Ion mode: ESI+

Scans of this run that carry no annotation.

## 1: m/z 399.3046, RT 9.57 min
[125.0222,6]  [149.9675,6]  [167.9501,8]  [184.8809,6]  [208.9155,9]  [232.9818,8]  [243.9572,7]  [263.9485,6]  [299.1671,7]  [324.3206,7]  [378.0357,8]  [387.0129,7]  [397.2915,16]  [399.3065,100]

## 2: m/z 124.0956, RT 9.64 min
[82.0637,100]  [92.9509,81]  [107.0583,81]

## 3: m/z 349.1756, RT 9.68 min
[89.0562,60]  [247.1278,54]  [289.1766,51]  [297.1788,71]  [322.1764,80]  [329.0759,69]  [331.1545,100]  [342.0071,74]  [347.1130,51]  [347.1845,100]

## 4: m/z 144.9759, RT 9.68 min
[84.9443,6]  [116.9721,4]  [118.9727,4]  [121.9653,100]  [122.9561,4]  [123.9576,6]  [131.9604,10]

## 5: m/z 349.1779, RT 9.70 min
[107.0781,58]  [153.0848,64]  [162.9060,86]  [181.0455,69]  [183.0624,50]  [205.0985,83]  [265.0199,56]  [297.1931,100]  [300.8905,56]  [308.9956,58]  [347.1675,56]  [347.2904,61]

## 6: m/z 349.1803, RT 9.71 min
[123.0394,4]  [183.0639,3]  [291.1205,5]  [323.0728,3]  [333.0989,3]  [333.2000,3]  [347.0281,4]  [347.1194,3]  [347.1533,4]  [347.1924,9]  [349.1837,100]

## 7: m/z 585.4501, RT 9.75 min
[82.9540,7]  [132.9873,9]  [147.0021,7]  [188.9061,9]  [190.8958,6]  [253.1408,6]  [258.8870,8]  [374.8269,8]  [419.1975,7]  [535.0046,6]  [558.0159,7]  [567.3297,6]  [582.3146,6]  [585.4501,100]

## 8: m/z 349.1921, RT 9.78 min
[118.9670,58]  [183.2105,55]  [190.0479,61]  [190.8965,64]  [192.9969,70]  [222.1141,58]  [231.0889,67]  [233.1169,82]  [255.0584,58]  [263.1206,88]  [285.0108,58]  [291.1581,100]  [303.8423,52]  [331.1879,61]

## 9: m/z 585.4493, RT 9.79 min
[80.9428,2]  [173.0805,3]  [188.1185,2]  [190.9003,4]  [248.8548,8]  [361.1512,2]  [370.7591,2]  [476.0003,2]  [518.4528,3]  [529.3851,6]  [547.0022,4]  [568.9544,3]  [582.9154,3]  [585.4506,100]

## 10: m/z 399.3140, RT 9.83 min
[116.9699,6]  [137.0954,7]  [173.0585,6]  [184.8793,6]  [206.0059,7]  [319.2673,6]  [332.9211,6]  [350.2168,6]  [368.0070,16]  [368.9939,6]  [386.9690,7]  [397.2547,6]  [397.2899,6]  [399.3092,100]

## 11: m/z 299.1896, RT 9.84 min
[85.9969,25]  [97.0594,36]  [128.0647,30]  [162.1271,42]  [170.1190,42]  [233.9010,25]  [253.1818,100]  [280.2326,33]  [297.1631,42]

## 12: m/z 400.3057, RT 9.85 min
[76.9331,69]  [191.8990,62]  [204.9544,78]  [243.9309,69]  [263.1113,88]  [268.9879,100]  [284.8096,78]  [285.8012,69]  [291.2209,66]  [332.0648,72]  [367.9570,69]  [369.0043,84]  [379.0160,75]  [382.8724,84]

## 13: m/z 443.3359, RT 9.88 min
[107.9658,7]  [123.0435,6]  [124.0412,6]  [190.8923,6]  [190.9079,8]  [260.8766,6]  [294.0562,6]  [309.0995,6]  [321.1171,8]  [360.6939,7]  [375.1469,6]  [441.3131,7]  [441.3479,12]  [443.3336,100]

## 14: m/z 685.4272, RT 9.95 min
[104.0186,8]  [135.0006,8]  [179.0743,8]  [229.0609,8]  [231.1021,10]  [237.1086,9]  [249.1083,8]  [251.1841,8]  [285.0469,8]  [291.1248,11]  [383.0124,13]  [574.9730,8]  [680.4447,10]  [685.4294,100]

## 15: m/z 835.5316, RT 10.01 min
[117.0882,9]  [173.0762,100]  [174.0813,21]  [187.0380,5]  [351.7326,6]  [357.8983,6]  [396.2546,6]  [467.8115,7]  [516.8440,7]  [641.4211,6]  [669.4443,7]  [685.4383,7]  [768.1121,7]  [771.7748,5]

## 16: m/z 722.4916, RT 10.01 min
[327.0828,7]  [383.1513,4]  [384.1502,4]  [439.2078,6]  [495.2718,9]  [551.3228,10]  [552.3232,6]  [607.3922,11]  [608.4034,4]  [663.4487,15]  [664.4479,8]  [685.4379,100]  [686.4359,26]

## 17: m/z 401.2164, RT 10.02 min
[173.1328,8]  [278.0817,12]  [336.9849,8]  [342.0150,12]  [352.6707,21]  [353.1829,13]  [353.6741,17]  [354.6858,9]  [367.9915,21]  [374.1829,8]  [378.0071,14]  [387.0104,8]  [395.4385,8]  [399.3066,100]

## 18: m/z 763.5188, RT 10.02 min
[101.0707,100]  [117.0577,12]  [123.0403,9]  [181.0848,10]  [215.1304,9]  [217.1100,9]  [429.0098,11]  [553.3640,10]  [718.5660,12]  [723.7466,15]  [724.2499,11]  [760.5250,12]  [760.8007,15]  [763.5219,16]

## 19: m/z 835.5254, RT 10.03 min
[117.0874,6]  [173.0782,100]  [174.0844,13]  [238.0220,5]  [339.2057,5]  [371.2504,5]  [416.2798,4]  [424.7699,5]  [514.0065,5]  [685.4190,10]  [695.3531,4]  [779.0920,4]  [780.2043,4]  [832.5438,5]

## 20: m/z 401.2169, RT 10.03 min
[115.9613,14]  [334.9688,8]  [352.6775,55]  [353.1848,16]  [353.6787,16]  [357.9971,21]  [366.9972,9]  [367.9998,15]  [368.9935,12]  [377.0126,11]  [378.0034,32]  [379.0104,14]  [387.0014,13]  [399.3082,100]

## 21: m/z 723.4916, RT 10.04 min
[439.2001,4]  [495.2646,8]  [551.3331,5]  [552.3382,3]  [663.4527,14]  [664.4423,4]  [685.4354,100]  [686.4407,29]  [687.4256,4]

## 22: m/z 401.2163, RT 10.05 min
[133.9680,18]  [352.6789,35]  [353.1814,19]  [353.6780,61]  [354.1799,22]  [361.1922,17]  [367.0005,17]  [367.9994,18]  [378.0015,49]  [378.9920,15]  [387.0084,26]  [389.7110,21]  [399.3073,100]  [401.2105,20]

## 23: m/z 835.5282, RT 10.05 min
[173.0791,100]  [174.0805,15]  [175.0882,4]  [264.1658,4]  [313.1969,5]  [471.3259,3]  [551.0316,4]  [591.3561,3]  [641.4325,4]  [647.4841,3]  [685.4315,16]  [686.4370,6]  [775.9268,3]  [807.0457,4]

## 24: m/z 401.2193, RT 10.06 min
[115.9619,12]  [352.6754,63]  [353.1851,14]  [353.6764,19]  [354.1760,6]  [358.9884,9]  [376.9966,8]  [378.0073,30]  [378.9993,12]  [387.0153,12]  [389.7133,7]  [390.0141,7]  [390.2023,10]  [399.3068,100]

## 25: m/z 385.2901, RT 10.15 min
[115.9603,5]  [123.0388,7]  [132.9773,5]  [137.0521,6]  [146.9427,5]  [187.0649,5]  [209.0795,5]  [255.1290,4]  [306.1614,7]  [318.8555,7]  [338.3409,7]  [383.1851,5]  [383.3039,17]  [385.2900,100]

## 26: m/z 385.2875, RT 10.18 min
[123.0343,63]  [137.0589,72]  [155.0003,46]  [176.1018,67]  [182.0796,59]  [213.0090,50]  [216.9402,61]  [217.0406,48]  [225.0745,54]  [295.1090,52]  [318.1692,76]  [383.1988,98]  [383.2638,94]  [383.2993,100]

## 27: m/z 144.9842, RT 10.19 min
[121.9659,100]  [122.9670,3]  [123.9628,7]  [131.9621,19]  [144.9812,26]

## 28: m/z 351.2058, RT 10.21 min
[192.9575,7]  [221.0314,9]  [252.1288,4]  [261.1419,5]  [291.1856,4]  [333.2046,6]  [349.1828,100]

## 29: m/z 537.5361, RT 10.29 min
[123.0461,7]  [133.9718,7]  [135.0023,23]  [185.0957,7]  [193.0843,7]  [239.0921,7]  [281.2904,14]  [282.2794,100]  [283.2769,15]  [299.3023,31]  [315.1257,10]  [381.8050,11]  [535.2367,9]  [537.5304,89]

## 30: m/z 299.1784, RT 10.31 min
[135.0036,7]  [136.1264,9]  [165.0298,6]  [195.1205,8]  [197.0117,7]  [213.0719,6]  [215.9957,10]  [217.8953,9]  [230.9638,6]  [258.9918,5]  [283.1808,15]  [297.1150,6]  [297.1443,7]  [299.1827,100]

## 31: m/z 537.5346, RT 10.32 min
[147.9926,4]  [226.9541,4]  [281.2974,8]  [282.2777,100]  [283.2804,29]  [299.3025,28]  [310.3099,3]  [323.0013,4]  [372.9441,4]  [381.7946,4]  [420.2364,4]  [499.9984,4]  [534.3263,5]  [537.5383,70]

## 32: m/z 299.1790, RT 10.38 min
[132.9893,100]  [158.9542,75]  [162.0435,93]  [191.0632,71]  [253.1735,64]  [297.1387,61]

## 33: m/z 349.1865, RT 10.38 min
[90.9775,4]  [123.0432,5]  [148.9800,6]  [158.9666,5]  [222.1080,5]  [224.9710,4]  [234.8738,4]  [236.9130,4]  [333.2014,7]  [343.9852,6]  [346.9880,4]  [347.1198,6]  [347.1709,8]  [349.1853,100]

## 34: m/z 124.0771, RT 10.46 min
[83.0626,100]  [115.9645,46]

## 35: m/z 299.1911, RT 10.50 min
[133.0863,53]  [142.9671,56]  [165.9477,75]  [184.8925,100]  [193.0296,83]  [202.1384,67]  [213.0092,61]  [227.0695,47]  [260.8842,72]  [267.1171,56]  [283.1685,100]

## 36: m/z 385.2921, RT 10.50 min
[90.9771,7]  [110.9971,8]  [123.0397,6]  [210.0832,5]  [259.1296,8]  [299.1730,5]  [302.0092,6]  [315.0028,6]  [320.0018,7]  [323.1735,9]  [338.3414,6]  [363.1826,5]  [383.2930,12]  [385.2944,100]
